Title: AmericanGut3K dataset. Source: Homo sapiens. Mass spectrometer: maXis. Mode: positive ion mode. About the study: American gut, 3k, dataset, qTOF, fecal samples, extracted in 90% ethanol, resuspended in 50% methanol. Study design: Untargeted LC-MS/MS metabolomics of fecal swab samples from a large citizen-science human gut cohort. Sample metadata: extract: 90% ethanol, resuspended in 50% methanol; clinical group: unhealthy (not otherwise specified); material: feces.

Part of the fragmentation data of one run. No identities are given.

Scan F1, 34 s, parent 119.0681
85.946|58%
90.088|55%
96.992|35%
117.006|100%

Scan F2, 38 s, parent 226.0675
113.038|4%
119.075|6%
121.024|6%
139.090|5%
140.002|7%
158.970|6%
170.996|5%
181.024|5%
184.977|6%
205.092|5%
207.173|6%
208.040|6%
209.087|5%
226.069|100%

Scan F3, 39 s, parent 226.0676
99.080|6%
111.970|4%
125.072|4%
131.969|6%
135.092|5%
165.050|6%
169.891|5%
184.028|5%
186.970|5%
203.045|5%
204.964|7%
209.153|5%
222.026|5%
226.068|100%

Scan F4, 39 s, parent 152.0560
89.059|27%
90.065|8%
119.027|8%
120.025|9%
128.016|6%
135.027|18%
136.009|13%
148.016|5%
152.057|100%

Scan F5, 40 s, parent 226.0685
84.080|10%
93.066|10%
139.050|10%
156.979|8%
163.087|9%
168.061|11%
178.057|10%
181.162|9%
184.967|8%
186.954|12%
186.973|8%
209.129|11%
216.053|8%
226.071|100%

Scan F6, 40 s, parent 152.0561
89.059|4%
102.945|4%
105.016|7%
111.964|4%
118.036|4%
125.056|5%
127.033|5%
134.046|5%
135.032|11%
140.000|4%
152.055|100%

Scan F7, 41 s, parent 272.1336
128.070|8%
150.074|7%
154.050|7%
166.094|11%
179.077|7%
202.894|7%
212.104|100%
213.111|12%
218.088|6%
227.012|7%
229.120|9%
229.145|7%
241.038|7%
272.134|36%

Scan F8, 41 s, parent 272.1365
151.057|11%
166.093|26%
177.052|9%
198.089|12%
199.083|9%
212.102|85%
222.945|10%
227.004|9%
229.132|16%
231.044|9%
231.973|11%
255.097|22%
263.099|13%
272.137|100%

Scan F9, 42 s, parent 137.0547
95.030|100%
117.947|65%
119.039|70%
119.057|45%
121.023|72%
134.026|87%

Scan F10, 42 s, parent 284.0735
87.047|11%
115.037|8%
133.049|35%
135.898|8%
136.011|9%
139.050|9%
153.040|77%
163.054|8%
168.059|13%
187.112|9%
191.156|8%
256.012|11%
260.040|13%
284.071|100%

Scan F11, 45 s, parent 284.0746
81.068|8%
85.026|11%
115.037|7%
133.053|9%
138.050|14%
141.020|10%
153.041|40%
166.047|11%
184.051|8%
189.096|6%
224.085|6%
236.032|8%
255.141|7%
284.074|100%

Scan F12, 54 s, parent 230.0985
96.079|9%
116.068|7%
118.066|6%
126.091|12%
154.081|11%
169.058|10%
211.037|9%
213.127|8%
214.149|14%
218.958|6%
230.098|100%

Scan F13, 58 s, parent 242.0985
131.998|8%
141.960|10%
143.067|8%
164.075|11%
166.937|7%
179.104|8%
198.997|7%
200.886|7%
218.026|9%
220.901|6%
224.088|14%
226.075|9%
236.932|8%
242.096|100%

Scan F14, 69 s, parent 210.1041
87.043|15%
89.058|31%
103.038|100%
103.074|14%
107.066|7%
121.032|8%
121.049|7%
131.070|9%
133.086|8%
150.063|9%
163.096|90%
164.101|19%
181.067|9%
191.088|16%

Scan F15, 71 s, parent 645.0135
197.060|50%
384.929|45%
389.834|48%
455.359|66%
456.080|64%
462.128|57%
463.190|43%
465.951|50%
475.891|50%
486.901|46%
505.545|46%
527.065|75%
528.208|89%
643.240|100%

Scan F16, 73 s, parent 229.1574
97.070|58%
100.993|46%
114.971|39%
130.087|45%
139.113|40%
154.942|37%
164.111|40%
168.057|36%
186.960|63%
194.960|52%
195.061|48%
200.089|48%
204.961|39%
229.160|100%

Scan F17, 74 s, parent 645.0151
253.981|37%
317.997|35%
445.199|28%
455.829|33%
469.885|58%
528.221|45%
534.759|38%
535.336|32%
540.008|35%
568.030|38%
571.099|28%
573.604|68%
643.240|47%
645.023|100%

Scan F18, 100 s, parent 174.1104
100.075|100%
101.056|7%
101.079|10%
118.087|4%
130.070|5%
156.098|7%
174.111|10%

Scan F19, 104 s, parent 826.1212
114.066|5%
170.061|10%
188.067|14%
204.979|6%
205.096|31%
228.906|12%
290.927|7%
464.070|6%
479.979|6%
540.002|14%
541.001|9%
622.024|100%
623.036|6%
822.916|9%

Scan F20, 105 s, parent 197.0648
133.951|10%
138.961|11%
140.044|25%
154.942|6%
174.981|14%
175.965|6%
197.066|100%

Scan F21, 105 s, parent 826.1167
146.061|11%
188.074|7%
189.070|5%
205.092|25%
206.097|5%
391.975|6%
457.000|5%
477.992|6%
540.004|16%
611.028|5%
615.128|5%
622.030|100%
622.803|5%
623.025|22%

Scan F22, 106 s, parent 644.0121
172.026|8%
188.060|6%
205.096|8%
214.050|7%
340.107|8%
383.872|7%
421.495|8%
470.068|7%
481.879|9%
549.013|7%
602.030|9%
640.997|15%
641.532|12%
644.013|100%

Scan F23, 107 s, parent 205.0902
118.064|7%
146.060|17%
159.092|5%
188.070|100%
189.074|6%

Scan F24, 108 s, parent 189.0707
115.052|8%
117.072|4%
118.064|50%
132.931|4%
143.072|27%
144.079|28%
146.060|100%
147.060|5%
170.060|10%

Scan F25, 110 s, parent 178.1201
84.959|9%
91.053|10%
120.053|7%
130.964|5%
130.999|8%
150.014|8%
153.977|7%
155.975|8%
178.121|100%

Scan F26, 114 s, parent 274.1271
84.081|8%
87.043|7%
116.978|7%
129.100|14%
157.094|8%
185.053|8%
188.951|7%
215.066|8%
220.102|6%
229.029|6%
232.034|5%
233.909|7%
244.112|7%
274.128|100%

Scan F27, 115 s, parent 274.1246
129.102|14%
157.100|4%
157.131|5%
162.090|4%
180.922|5%
183.101|5%
199.106|3%
228.883|5%
241.093|6%
248.067|4%
252.987|4%
268.998|4%
272.159|3%
274.124|100%

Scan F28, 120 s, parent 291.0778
107.034|6%
151.007|5%
152.931|5%
177.043|9%
215.107|5%
231.083|15%
247.077|6%
248.066|7%
252.123|5%
265.096|7%
266.011|7%
289.089|100%
289.142|5%
291.082|80%

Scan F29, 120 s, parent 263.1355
261.130|100%
263.135|39%

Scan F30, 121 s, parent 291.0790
177.047|6%
203.058|6%
207.054|4%
221.069|5%
231.081|8%
289.088|100%
291.080|56%
